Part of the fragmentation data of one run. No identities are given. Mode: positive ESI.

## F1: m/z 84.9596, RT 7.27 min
53.0026 [4] / 56.9651 [100] / 66.9753 [3] / 71.9520 [15] / 84.9596 [26]

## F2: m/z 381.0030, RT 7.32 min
58.9607 [100] / 74.0695 [5] / 84.9598 [4] / 218.9943 [38] / 237.0038 [32] / 316.9611 [18] / 321.9655 [7] / 339.9782 [6] / 349.9428 [5]

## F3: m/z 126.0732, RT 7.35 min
56.9651 [100] / 71.9519 [11] / 79.0210 [2] / 84.9596 [86] / 93.0366 [14] / 102.9702 [34] / 120.9808 [20]

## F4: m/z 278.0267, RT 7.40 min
56.9651 [100] / 73.9914 [6] / 80.9479 [2] / 213.9835 [3] / 231.9949 [56] / 236.0712 [16] / 250.0055 [60] / 251.0084 [6] / 255.0123 [12] / 273.0218 [6]

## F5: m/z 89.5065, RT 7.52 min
55.9347 [56] / 56.9651 [100] / 57.9350 [3] / 72.9371 [58] / 87.0040 [5]

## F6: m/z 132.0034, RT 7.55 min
55.9346 [34] / 56.9650 [16] / 72.9371 [43] / 86.0963 [14] / 88.0217 [16] / 90.9476 [36] / 97.0075 [100] / 99.0034 [35] / 122.0193 [60] / 125.9610 [8]

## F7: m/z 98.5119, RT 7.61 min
55.9348 [10] / 56.9650 [100] / 61.8856 [6] / 69.8822 [6] / 72.9371 [13] / 90.9475 [11] / 91.9235 [9]

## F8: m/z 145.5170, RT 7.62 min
55.0545 [5] / 56.9650 [20] / 58.0654 [5] / 62.9292 [84] / 68.9796 [4] / 78.9971 [5] / 97.0076 [100] / 121.9661 [50] / 122.0191 [100] / 123.0137 [12]

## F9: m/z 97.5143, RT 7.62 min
55.0546 [1] / 55.9347 [18] / 56.0497 [2] / 56.9651 [100] / 72.9371 [14] / 81.9815 [1] / 87.0039 [7] / 90.9477 [8] / 96.0087 [1]

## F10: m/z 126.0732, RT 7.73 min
56.9651 [100] / 71.9519 [12] / 84.9596 [84] / 93.0366 [11] / 102.9702 [31] / 120.9808 [21]

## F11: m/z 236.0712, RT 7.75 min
56.9651 [100] / 73.9913 [12] / 159.1982 [5] / 166.1480 [6] / 196.1707 [8] / 231.9946 [42] / 236.0721 [22]

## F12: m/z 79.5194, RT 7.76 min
50.2465 [2] / 53.0025 [20] / 53.0389 [3] / 55.5690 [2] / 56.9650 [100] / 63.9979 [13] / 67.0481 [2] / 67.5100 [3] / 69.8454 [2] / 71.6843 [2]

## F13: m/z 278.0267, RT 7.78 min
55.9346 [3] / 56.9651 [100] / 73.9913 [5] / 149.0232 [3] / 231.9951 [62] / 236.0711 [17] / 250.0058 [74] / 250.0319 [3] / 255.0113 [14] / 273.0211 [9]

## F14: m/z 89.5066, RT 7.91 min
55.9347 [41] / 56.9651 [100] / 57.9351 [3] / 72.9372 [39] / 73.8981 [2] / 87.0040 [3]

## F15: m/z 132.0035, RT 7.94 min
55.9347 [25] / 56.9650 [8] / 72.9371 [40] / 86.0964 [14] / 88.0215 [13] / 90.9475 [17] / 97.0075 [100] / 99.0033 [37] / 108.9580 [7] / 122.0191 [54]

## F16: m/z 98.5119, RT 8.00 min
55.9347 [9] / 56.9651 [100] / 72.9372 [11] / 87.0037 [5] / 90.9477 [8]

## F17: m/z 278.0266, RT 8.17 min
56.9651 [100] / 73.9914 [7] / 74.9754 [4] / 172.0793 [4] / 231.9949 [63] / 236.0717 [25] / 250.0057 [68] / 251.0093 [4] / 255.0104 [17] / 273.0215 [4]

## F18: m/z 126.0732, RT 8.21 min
56.9651 [100] / 71.9519 [11] / 84.9596 [85] / 93.0366 [10] / 102.9702 [32] / 120.9807 [21]

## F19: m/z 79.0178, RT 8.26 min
50.8477 [4] / 53.0026 [11] / 53.8740 [4] / 55.9347 [5] / 56.9651 [100] / 57.2813 [4] / 60.8479 [4] / 63.9980 [20] / 77.0688 [5] / 79.0211 [22]

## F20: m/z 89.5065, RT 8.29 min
55.9347 [48] / 56.9651 [100] / 72.9372 [63] / 73.0613 [3] / 87.0040 [4]

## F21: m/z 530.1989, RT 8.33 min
56.9651 [100] / 172.9423 [7] / 190.9534 [10] / 195.9586 [7] / 213.9688 [8] / 425.1292 [7] / 443.1412 [27] / 444.1438 [3] / 484.1667 [9] / 507.1844 [13]

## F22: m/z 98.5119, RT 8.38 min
55.9347 [11] / 56.9651 [100] / 72.9371 [12] / 83.1069 [5] / 91.9225 [8]

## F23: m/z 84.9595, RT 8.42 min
53.0024 [4] / 56.9651 [100] / 71.9519 [17] / 84.9597 [26]

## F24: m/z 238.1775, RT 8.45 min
56.9651 [84] / 69.0699 [4] / 73.9914 [12] / 74.9756 [3] / 84.9597 [6] / 85.0601 [3] / 196.1698 [13] / 216.2217 [4] / 231.9950 [28] / 238.1776 [100]

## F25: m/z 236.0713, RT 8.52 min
55.9348 [4] / 56.9651 [100] / 73.9914 [15] / 74.9751 [7] / 139.1009 [4] / 231.9953 [45] / 236.0713 [16]

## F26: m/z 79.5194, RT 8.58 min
53.0025 [28] / 55.0183 [4] / 56.9651 [100] / 61.0108 [4] / 63.9979 [21] / 64.3754 [3] / 65.3638 [4] / 66.7398 [4] / 76.4954 [4]

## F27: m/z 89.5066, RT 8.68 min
55.9347 [51] / 56.9651 [100] / 57.9351 [4] / 72.0107 [3] / 72.9371 [48] / 87.0038 [7]

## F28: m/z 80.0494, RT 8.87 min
53.0026 [49] / 55.0182 [4] / 56.9651 [100] / 63.9979 [19] / 80.0494 [36]

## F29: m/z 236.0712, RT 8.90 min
56.9651 [100] / 73.9915 [10] / 91.9236 [5] / 105.9245 [4] / 154.1466 [5] / 158.0237 [5] / 196.1675 [7] / 231.9945 [47] / 236.0719 [20]

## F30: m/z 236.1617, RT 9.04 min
55.9347 [5] / 56.9651 [100] / 73.9913 [19] / 74.9757 [5] / 84.9598 [3] / 128.1257 [3] / 196.1700 [13] / 213.9240 [4] / 231.9947 [38] / 236.1624 [44]

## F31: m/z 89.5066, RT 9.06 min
55.9347 [58] / 56.9651 [100] / 57.9350 [3] / 72.9372 [51] / 87.0041 [7]

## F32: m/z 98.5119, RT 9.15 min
55.9346 [21] / 56.9651 [100] / 72.9372 [24] / 86.8812 [6] / 90.9477 [7]

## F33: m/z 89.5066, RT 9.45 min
52.9917 [2] / 55.9347 [63] / 56.9651 [100] / 57.9351 [5] / 72.9371 [57] / 87.0042 [5]

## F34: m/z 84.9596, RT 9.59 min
50.9949 [4] / 53.0027 [5] / 56.9651 [100] / 57.9535 [4] / 71.9519 [10] / 84.9597 [27]

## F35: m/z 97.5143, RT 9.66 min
53.9395 [1] / 55.9346 [15] / 56.9425 [1] / 56.9651 [100] / 69.0011 [1] / 72.9371 [17] / 73.8906 [1] / 87.0040 [5] / 90.9478 [7]

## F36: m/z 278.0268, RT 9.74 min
56.9651 [100] / 73.9912 [12] / 231.9950 [69] / 232.0179 [3] / 236.0715 [23] / 237.0751 [3] / 250.0056 [83] / 251.0083 [6] / 255.0108 [13] / 273.0217 [10]

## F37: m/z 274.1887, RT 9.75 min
55.0622 [2] / 56.9652 [13] / 57.0703 [5] / 60.9408 [2] / 78.9942 [3] / 84.9597 [5] / 189.2178 [3] / 201.0059 [3] / 233.1624 [100] / 234.1659 [14]

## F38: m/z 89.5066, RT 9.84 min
55.9347 [62] / 56.9651 [100] / 57.9350 [7] / 72.9371 [57]

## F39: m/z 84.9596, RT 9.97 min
53.0026 [6] / 56.9650 [100] / 71.9518 [7] / 81.0765 [5] / 84.9596 [29]

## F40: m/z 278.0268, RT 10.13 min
51.0233 [9] / 56.9651 [100] / 73.9913 [11] / 74.9754 [3] / 219.0573 [17] / 231.9951 [59] / 236.0713 [22] / 250.0057 [67] / 255.0114 [13] / 273.0219 [9]

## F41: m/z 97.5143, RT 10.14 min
55.9347 [17] / 56.9426 [1] / 56.9651 [100] / 72.9371 [17] / 87.0040 [3] / 90.9474 [5] / 91.9230 [2] / 91.9626 [1]

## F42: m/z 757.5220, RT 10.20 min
56.9651 [15] / 84.9597 [92] / 102.9702 [27] / 120.9808 [13] / 202.0750 [27] / 220.0856 [14] / 327.1590 [11] / 533.3373 [100] / 534.3406 [21] / 757.5240 [17]

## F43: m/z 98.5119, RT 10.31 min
55.9346 [33] / 56.9650 [100] / 72.9372 [11] / 72.9678 [6]

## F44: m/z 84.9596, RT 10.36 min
53.0025 [6] / 56.9651 [100] / 71.9520 [8] / 75.8768 [5] / 84.9596 [32]

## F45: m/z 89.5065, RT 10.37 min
55.9347 [63] / 56.9651 [100] / 57.9350 [4] / 57.9909 [3] / 60.9255 [4] / 72.9371 [62] / 87.0041 [9]

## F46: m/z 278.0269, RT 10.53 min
56.9651 [100] / 73.9914 [9] / 213.9835 [3] / 231.9950 [65] / 232.9972 [3] / 236.0719 [22] / 250.0057 [82] / 251.0073 [3] / 255.0111 [19] / 273.0228 [12]

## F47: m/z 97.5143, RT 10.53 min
55.9347 [14] / 56.0499 [2] / 56.9651 [100] / 72.9371 [12] / 87.0041 [3] / 90.9478 [7] / 91.9240 [2]

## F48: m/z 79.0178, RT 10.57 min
50.3810 [5] / 53.0025 [32] / 56.9651 [100] / 59.7552 [6] / 59.7997 [8] / 63.9979 [39] / 79.0213 [35]

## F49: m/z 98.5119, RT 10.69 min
55.9346 [11] / 56.9650 [100] / 72.9372 [25] / 87.0039 [6]

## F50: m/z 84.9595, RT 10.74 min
53.0026 [11] / 56.9650 [100] / 66.0761 [5] / 71.9519 [7] / 79.0990 [5] / 84.9596 [25]

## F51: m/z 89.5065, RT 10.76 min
55.0580 [3] / 55.9347 [56] / 56.9651 [100] / 71.9402 [4] / 72.9371 [53] / 78.0550 [3] / 87.0042 [4]

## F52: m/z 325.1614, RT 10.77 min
72.0445 [10] / 91.9242 [10] / 92.9672 [4] / 111.9815 [5] / 264.8678 [5] / 325.1616 [100]

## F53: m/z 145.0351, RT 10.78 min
56.9650 [17] / 57.0701 [3] / 60.0446 [4] / 62.9292 [100] / 84.9596 [13] / 88.0755 [12] / 97.0075 [26] / 102.9702 [4] / 121.9660 [55] / 122.0190 [18]

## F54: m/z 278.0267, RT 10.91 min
56.9650 [100] / 57.0700 [3] / 73.9914 [8] / 74.9754 [3] / 231.9949 [54] / 236.0711 [18] / 237.0745 [6] / 250.0054 [66] / 255.0114 [12] / 273.0222 [9]

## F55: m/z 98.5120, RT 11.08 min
55.9347 [11] / 56.9651 [100] / 72.9372 [11] / 83.0449 [5]

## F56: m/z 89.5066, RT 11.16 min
55.9347 [82] / 56.9651 [100] / 57.9352 [8] / 67.0873 [4] / 72.9371 [84] / 82.9560 [6] / 87.0041 [8]

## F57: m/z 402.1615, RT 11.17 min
56.9651 [100] / 71.9519 [6] / 146.9965 [7] / 184.0730 [9] / 210.9586 [23] / 228.9686 [54] / 246.9797 [6] / 361.1361 [18] / 379.1454 [47] / 397.1570 [8]

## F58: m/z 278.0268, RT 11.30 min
56.9651 [100] / 73.9914 [7] / 74.9753 [3] / 213.9839 [3] / 231.9952 [65] / 236.0711 [26] / 237.0750 [4] / 250.0057 [82] / 255.0118 [12] / 273.0216 [10]

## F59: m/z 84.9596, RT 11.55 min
53.0026 [13] / 56.9650 [100] / 71.9518 [10] / 84.9596 [21]

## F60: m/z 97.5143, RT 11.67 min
55.9347 [12] / 56.0499 [2] / 56.9651 [100] / 72.9371 [12] / 76.9009 [1] / 80.9615 [1] / 90.9478 [7] / 91.9265 [1]

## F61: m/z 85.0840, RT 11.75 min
50.9635 [6] / 53.0025 [14] / 56.9650 [100] / 71.9520 [8]

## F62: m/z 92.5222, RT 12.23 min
52.0186 [100] / 56.9651 [8] / 59.9306 [30] / 60.9580 [15] / 62.9295 [9]

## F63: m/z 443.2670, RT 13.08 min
56.9650 [100] / 71.9518 [10] / 287.9593 [3] / 323.2244 [9] / 325.6639 [3] / 341.2358 [46] / 342.2362 [5] / 359.2479 [20] / 397.2613 [3] / 443.2669 [56]

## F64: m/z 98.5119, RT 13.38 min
50.9827 [5] / 54.9548 [5] / 55.9347 [9] / 56.0246 [6] / 56.9651 [100] / 57.9351 [10] / 72.9369 [8] / 87.0040 [8] / 89.9370 [7] / 91.9248 [11]

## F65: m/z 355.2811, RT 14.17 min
51.9403 [6] / 69.0700 [5] / 92.1079 [5] / 102.0937 [5] / 184.0732 [10] / 197.1716 [8] / 338.2573 [6] / 355.2822 [100]

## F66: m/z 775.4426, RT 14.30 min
60.0810 [2] / 71.0730 [2] / 86.0964 [11] / 124.9998 [9] / 159.0086 [8] / 184.0733 [24] / 185.0770 [2] / 313.1807 [7] / 399.2172 [100] / 400.2205 [12]

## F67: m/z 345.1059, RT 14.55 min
57.0701 [100] / 64.0435 [3] / 78.0101 [4] / 156.1381 [17] / 345.1060 [93]

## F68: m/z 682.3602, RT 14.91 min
57.0700 [15] / 83.0488 [7] / 352.1020 [6] / 406.9938 [8] / 637.3052 [11] / 663.6508 [8] / 682.3649 [100]

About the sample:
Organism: Homo sapiens
Mass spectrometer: Q Exactive
Study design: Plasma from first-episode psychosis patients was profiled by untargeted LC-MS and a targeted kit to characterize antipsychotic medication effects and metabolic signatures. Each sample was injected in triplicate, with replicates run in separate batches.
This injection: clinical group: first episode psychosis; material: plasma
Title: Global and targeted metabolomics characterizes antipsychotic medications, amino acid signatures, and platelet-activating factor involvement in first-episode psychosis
